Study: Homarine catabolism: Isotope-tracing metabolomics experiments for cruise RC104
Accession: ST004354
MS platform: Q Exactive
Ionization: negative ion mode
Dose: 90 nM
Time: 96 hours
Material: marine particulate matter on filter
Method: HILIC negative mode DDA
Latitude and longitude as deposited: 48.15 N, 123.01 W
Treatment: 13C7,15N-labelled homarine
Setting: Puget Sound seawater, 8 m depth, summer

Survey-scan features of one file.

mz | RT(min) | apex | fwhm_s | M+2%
65.013 | 0.06 | 8.3e4 | 6 | -
85.998 | 0.08 | 6.3e4 | 23 | -
63.991 | 0.08 | 3.3e4 | 25 | -
61.015 | 0.08 | 2.5e4 | 11 | -
61.001 | 0.11 | 1.1e5 | 7 | -
94.964 | 0.15 | 8.8e4 | 23 | -
188.897 | 0.15 | 7.7e4 | 35 | -
147.066 | 0.15 | 4.8e4 | 7 | -
123.901 | 0.15 | 3.3e4 | 33 | -
61.025 | 0.17 | 1.6e4 | 24 | -
241.217 | 0.20 | 2.0e4 | 7 | -
157.011 | 0.20 | 1.5e4 | 24 | -
121.028 | 0.22 | 2.4e4 | 29 | -
61.984 | 0.24 | 1.8e4 | 40 | -
212.123 | 0.24 | 1.7e4 | 10 | -
61.115 | 0.25 | 9.7e4 | 15 | -
212.131 | 0.25 | 4.1e4 | 11 | -
61.017 | 0.28 | 8.0e4 | 12 | -
190.894 | 0.28 | 5.1e4 | 31 | -
84.957 | 0.34 | 2.1e4 | 8 | -
61.017 | 0.35 | 1.1e5 | 12 | -
61.014 | 0.35 | 2.4e4 | 33 | -
228.910 | 0.35 | 1.5e4 | 53 | -
160.948 | 0.38 | 3.0e4 | 72 | -
273.917 | 0.42 | 1.6e4 | 24 | -
294.179 | 0.42 | 1.3e4 | 84 | -
143.914 | 0.44 | 1.6e4 | 67 | -
61.003 | 0.50 | 1.5e4 | 41 | -
211.279 | 0.54 | 5.7e4 | 23 | -
212.018 | 0.54 | 3.4e4 | 7 | -
61.017 | 0.58 | 4.4e4 | 21 | -
186.078 | 0.58 | 2.3e4 | 24 | -
137.034 | 0.58 | 1.5e4 | 7 | -
65.013 | 0.61 | 8.2e4 | 5 | -
145.051 | 0.61 | 7.4e4 | 8 | -
134.035 | 0.61 | 6.9e4 | 7 | -
136.050 | 0.61 | 6.1e4 | 8 | -
111.055 | 0.61 | 5.9e4 | 7 | -
121.051 | 0.61 | 5.2e4 | 7 | -
107.024 | 0.61 | 5.0e4 | 7 | -
110.035 | 0.61 | 4.9e4 | 11 | -
130.040 | 0.61 | 4.6e4 | 8 | -
124.050 | 0.61 | 4.4e4 | 8 | -
95.024 | 0.61 | 4.3e4 | 7 | -
122.035 | 0.61 | 4.1e4 | 8 | -
131.035 | 0.61 | 4.0e4 | 8 | -
133.051 | 0.61 | 3.9e4 | 6 | -
148.050 | 0.61 | 3.7e4 | 9 | -
66.008 | 0.61 | 3.6e4 | 7 | -
147.066 | 0.61 | 3.5e4 | 9 | -
163.061 | 0.61 | 3.2e4 | 6 | -
108.019 | 0.61 | 3.2e4 | 11 | -
159.066 | 0.61 | 3.1e4 | 6 | -
76.987 | 0.61 | 2.5e4 | 9 | -
149.046 | 0.61 | 2.3e4 | 16 | -
134.071 | 0.61 | 2.3e4 | 20 | -
144.055 | 0.61 | 2.0e4 | 5 | -
212.123 | 0.61 | 1.7e4 | 51 | -
146.035 | 0.61 | 1.7e4 | 5 | -
294.882 | 0.61 | 1.4e4 | 33 | -
61.115 | 0.63 | 9.3e4 | 14 | -
61.000 | 0.65 | 1.0e5 | 8 | -
212.017 | 0.65 | 3.8e4 | 66 | -
157.011 | 0.65 | 1.6e4 | 18 | -
139.974 | 0.67 | 3.1e4 | 58 | -
212.025 | 0.71 | 2.1e4 | 22 | -
141.000 | 0.73 | 8.0e4 | 32 | -
92.024 | 0.73 | 6.0e4 | 5 | -
204.912 | 0.73 | 5.3e4 | 76 | -
111.055 | 0.73 | 2.8e4 | 11 | -
108.055 | 0.73 | 2.6e4 | 21 | -
135.055 | 0.73 | 1.4e4 | 22 | -
144.974 | 0.83 | 7.7e4 | 133 | -
400.867 | 0.83 | 2.4e4 | 18 | -
146.071 | 0.83 | 1.9e4 | 21 | -
144.056 | 0.83 | 1.5e4 | 20 | -
310.877 | 0.87 | 2.4e4 | 61 | -
61.115 | 0.89 | 8.5e4 | 5 | -
294.903 | 0.91 | 5.4e4 | 57 | -
212.874 | 0.91 | 4.5e4 | 7 | -
236.124 | 0.91 | 1.7e4 | 44 | -
61.036 | 0.91 | 1.6e4 | 30 | -
125.899 | 0.97 | 1.7e4 | 48 | -
228.931 | 0.99 | 1.1e5 | 73 | -
188.938 | 0.99 | 1.1e5 | 79 | -
350.869 | 0.99 | 2.1e4 | 27 | -
96.987 | 0.99 | 1.5e4 | 22 | -
145.982 | 0.99 | 1.4e4 | 43 | -
61.017 | 1.01 | 9.4e4 | 7 | -
61.036 | 1.01 | 3.9e4 | 42 | -
211.786 | 1.01 | 1.6e4 | 18 | -
334.896 | 1.04 | 3.0e4 | 53 | -
159.067 | 1.04 | 1.4e4 | 12 | -
141.000 | 1.06 | 8.3e4 | 66 | -
244.905 | 1.06 | 3.3e4 | 65 | -
246.929 | 1.06 | 1.8e4 | 33 | -
312.011 | 1.06 | 1.5e4 | 57 | -
474.285 | 1.06 | 1.3e4 | 41 | -
61.115 | 1.07 | 6.1e4 | 9 | -
61.017 | 1.12 | 7.5e4 | 11 | -
211.279 | 1.12 | 4.2e4 | 17 | -
211.913 | 1.12 | 3.0e4 | 6 | -
138.940 | 1.12 | 2.4e4 | 60 | -
337.330 | 1.12 | 1.4e4 | 24 | -
61.115 | 1.14 | 8.6e4 | 9 | -
212.236 | 1.14 | 3.9e4 | 14 | -
166.956 | 1.16 | 7.6e4 | 84 | -
122.035 | 1.18 | 4.0e4 | 9 | -
65.997 | 1.18 | 2.8e4 | 14 | -
66.008 | 1.18 | 2.6e4 | 37 | -
162.066 | 1.18 | 2.4e4 | 29 | -
108.019 | 1.18 | 2.0e4 | 5 | -
61.001 | 1.20 | 8.5e4 | 8 | -
145.051 | 1.20 | 6.8e4 | 7 | -
120.055 | 1.20 | 6.6e4 | 8 | -
105.044 | 1.20 | 6.5e4 | 8 | -
82.028 | 1.20 | 6.2e4 | 22 | -
136.050 | 1.20 | 5.3e4 | 10 | -
133.051 | 1.20 | 5.1e4 | 7 | -
134.035 | 1.20 | 5.1e4 | 8 | -
123.055 | 1.20 | 5.0e4 | 28 | -
124.050 | 1.20 | 4.7e4 | 9 | -
131.035 | 1.20 | 4.4e4 | 12 | -
148.050 | 1.20 | 4.2e4 | 7 | -
110.035 | 1.20 | 4.1e4 | 8 | -
163.061 | 1.20 | 3.9e4 | 7 | -
150.066 | 1.20 | 3.8e4 | 8 | -
118.040 | 1.20 | 3.4e4 | 12 | -
96.055 | 1.20 | 2.7e4 | 28 | -
173.082 | 1.20 | 2.2e4 | 10 | -
108.055 | 1.20 | 2.2e4 | 9 | -
93.008 | 1.20 | 2.0e4 | 12 | -
177.077 | 1.20 | 1.8e4 | 8 | -
416.841 | 1.20 | 1.5e4 | 12 | -
156.995 | 1.20 | 1.4e4 | 41 | -
65.013 | 1.23 | 5.6e4 | 8 | -
130.040 | 1.23 | 5.1e4 | 8 | -
175.062 | 1.23 | 2.0e4 | 13 | -
135.066 | 1.23 | 1.5e4 | 22 | -
61.000 | 1.29 | 1.1e5 | 5 | -
401.027 | 1.29 | 1.9e4 | 18 | -
337.014 | 1.29 | 1.6e4 | 13 | -
133.943 | 1.29 | 1.3e4 | 30 | -
105.988 | 1.33 | 5.6e4 | 16 | -
315.063 | 1.33 | 5.1e4 | 13 | -
417.021 | 1.33 | 1.9e4 | 20 | -
268.982 | 1.33 | 1.5e4 | 9 | -
301.047 | 1.35 | 9.7e4 | 13 | -
287.032 | 1.35 | 5.4e4 | 15 | -
365.060 | 1.35 | 4.5e4 | 12 | -
95.984 | 1.35 | 1.7e4 | 42 | -
250.036 | 1.35 | 1.7e4 | 71 | -
115.005 | 1.35 | 1.4e4 | 88 | -
112.984 | 1.35 | 1.4e4 | 41 | -
325.129 | 1.35 | 1.4e4 | 10 | -
212.026 | 1.38 | 2.1e4 | 48 | -
236.095 | 1.38 | 1.7e4 | 9 | -
387.169 | 1.38 | 1.6e4 | 7 | -
61.036 | 1.40 | 4.2e4 | 66 | -
353.009 | 1.40 | 3.4e4 | 13 | -
186.078 | 1.40 | 2.9e4 | 13 | -
161.082 | 1.40 | 1.4e4 | 13 | -
237.035 | 1.42 | 1.1e5 | 10 | -
61.115 | 1.44 | 9.2e4 | 9 | -
273.002 | 1.44 | 1.6e4 | 9 | -
105.988 | 1.46 | 3.5e4 | 9 | -
212.017 | 1.46 | 3.5e4 | 32 | -
68.013 | 1.46 | 3.3e4 | 19 | -
111.019 | 1.46 | 2.7e4 | 5 | -
134.071 | 1.46 | 2.0e4 | 12 | -
139.016 | 1.46 | 1.8e4 | 13 | -
137.034 | 1.46 | 1.8e4 | 26 | -
287.113 | 1.46 | 1.7e4 | 27 | -
261.149 | 1.48 | 4.3e4 | 22 | -
333.207 | 1.48 | 4.2e4 | 20 | -
331.191 | 1.48 | 2.7e4 | 22 | -
259.118 | 1.48 | 1.5e4 | 18 | -
263.165 | 1.50 | 9.0e4 | 15 | -
450.206 | 1.50 | 8.4e4 | 17 | -
235.133 | 1.50 | 2.6e4 | 12 | -
303.160 | 1.50 | 2.3e4 | 18 | -
203.013 | 1.50 | 2.1e4 | 9 | -
119.010 | 1.50 | 1.6e4 | 14 | -
317.042 | 1.50 | 1.5e4 | 17 | -
162.981 | 1.53 | 2.4e4 | 15 | -
207.066 | 1.53 | 1.7e4 | 31 | -
505.228 | 1.53 | 1.4e4 | 11 | -
92.024 | 1.55 | 8.2e4 | 6 | -
305.175 | 1.55 | 7.4e4 | 24 | -
65.013 | 1.55 | 7.0e4 | 7 | -
211.278 | 1.55 | 5.3e4 | 7 | -
212.874 | 1.55 | 5.0e4 | 22 | -
249.032 | 1.55 | 4.1e4 | 11 | -
235.099 | 1.55 | 2.7e4 | 16 | -
76.987 | 1.55 | 2.2e4 | 13 | -
265.181 | 1.55 | 1.6e4 | 15 | -
121.039 | 1.55 | 1.5e4 | 15 | -
94.028 | 1.55 | 1.4e4 | 6 | -
349.202 | 1.57 | 7.8e4 | 22 | -
377.233 | 1.57 | 3.6e4 | 18 | -
